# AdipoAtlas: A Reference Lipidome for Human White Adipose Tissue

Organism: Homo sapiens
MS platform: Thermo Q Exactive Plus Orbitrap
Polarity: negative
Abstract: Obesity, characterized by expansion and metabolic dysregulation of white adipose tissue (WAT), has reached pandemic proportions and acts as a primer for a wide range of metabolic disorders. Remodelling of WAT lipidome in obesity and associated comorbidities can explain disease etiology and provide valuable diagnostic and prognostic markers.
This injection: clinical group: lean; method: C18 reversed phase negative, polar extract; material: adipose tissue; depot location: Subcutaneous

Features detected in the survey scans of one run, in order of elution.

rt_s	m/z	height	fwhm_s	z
1154	239.059	5.4e4	9	-
1156	226.966	2.0e5	6	-
1158	744.554	8.9e5	11	1
1158	812.542	1.3e5	11	1
1158	800.625	1.3e5	9	1
1158	897.631	1.1e5	20	1
1158	874.578	1.1e5	21	-
1158	1036.569	8.2e4	23	1
1158	822.578	7.1e4	18	-
1158	714.544	5.1e4	15	-
1158	612.557	4.9e4	10	-
1158	942.565	3.9e4	22	1
1159	829.643	7.0e5	19	1
1159	969.584	1.2e5	21	-
1159	674.609	7.8e4	9	1
1159	698.512	6.0e4	9	1
1159	880.529	4.4e4	11	1
1159	962.564	4.0e4	18	-
1159	1104.556	3.7e4	25	-
1159	133.012	3.8e4	44	-
1161	135.010	7.5e4	50	-
1165	105.017	9.4e4	43	-
1165	104.021	4.5e4	45	-
1165	1381.855	4.3e4	10	-
1165	160.976	1.2e5	34	-
1170	624.557	1.0e5	11	1
1171	160.976	1.3e5	6	-
1173	778.575	2.6e5	11	1
1173	876.689	4.7e4	16	-
1173	649.597	6.9e4	11	-
1174	875.685	7.8e4	17	-
1174	159.975	6.9e4	24	-
1174	692.619	5.0e4	11	-
1174	846.562	4.7e4	12	1
1175	294.953	2.7e5	37	-
1175	108.935	1.7e5	154	-
1176	708.546	4.4e4	15	-
1176	648.593	1.5e5	12	-
1176	709.542	1.4e5	13	1
1176	402.884	4.5e4	37	-
1176	716.523	3.9e4	10	1
1178	158.975	6.0e5	14	-
1178	226.966	5.2e5	42	1
1178	293.176	9.3e4	20	1
1178	655.507	7.5e4	8	1
1178	629.491	6.0e4	8	1
1178	101.934	5.0e4	12	-
1178	665.536	5.0e4	10	1
1178	668.546	3.8e4	6	1
1178	227.967	7.1e4	38	-
1178	639.520	6.4e4	8	1
1178	658.517	5.8e4	10	1
1179	288.936	6.4e4	38	-
1179	872.682	5.7e4	10	-
1179	400.909	5.0e4	33	-
1179	243.947	4.5e4	35	-
1179	766.539	4.3e4	10	1
1180	682.530	8.5e4	15	-
1180	712.552	8.0e4	15	-
1180	364.938	4.9e4	34	-
1180	296.951	3.9e4	38	-
1180	160.976	1.5e5	19	-
1181	1179.780	8.2e4	11	-
1181	115.920	4.3e5	28	-
1182	356.924	3.6e4	36	-
1182	384.935	6.9e5	33	-
1182	378.918	5.9e5	35	1
1182	310.931	5.4e5	36	-
1182	674.609	4.7e5	20	1
1182	446.905	3.5e5	33	1
1182	362.941	3.2e5	34	1
1182	683.526	2.9e5	15	1
1182	100.933	2.9e5	27	-
1182	639.568	1.7e5	10	-
1182	1178.777	1.6e5	9	-
1182	186.929	1.4e5	35	-
1182	527.446	9.2e4	10	-
1182	304.914	8.7e4	36	-
1182	317.951	8.2e4	34	-
1182	596.562	7.8e4	11	-
1182	440.888	7.8e4	33	-
1182	664.579	6.5e4	5	1
1182	116.921	6.0e4	23	-
1182	372.901	5.7e4	35	-
1182	576.863	5.6e4	29	-
1182	625.587	5.4e4	9	-
1182	804.592	4.8e4	9	-
1182	424.911	4.6e4	24	-
1182	1246.764	4.1e4	9	1
1182	1180.784	4.0e4	8	-
1182	873.631	3.9e4	13	-
1182	250.964	3.7e4	19	-
1183	452.922	5.2e5	30	-
1183	612.549	5.1e5	11	1
1183	805.644	1.5e5	13	1
1183	510.881	8.2e4	20	-
1183	508.876	7.5e4	27	-
1183	390.891	6.4e4	32	-
1183	718.855	5.5e4	13	-
1183	657.513	5.2e4	15	-
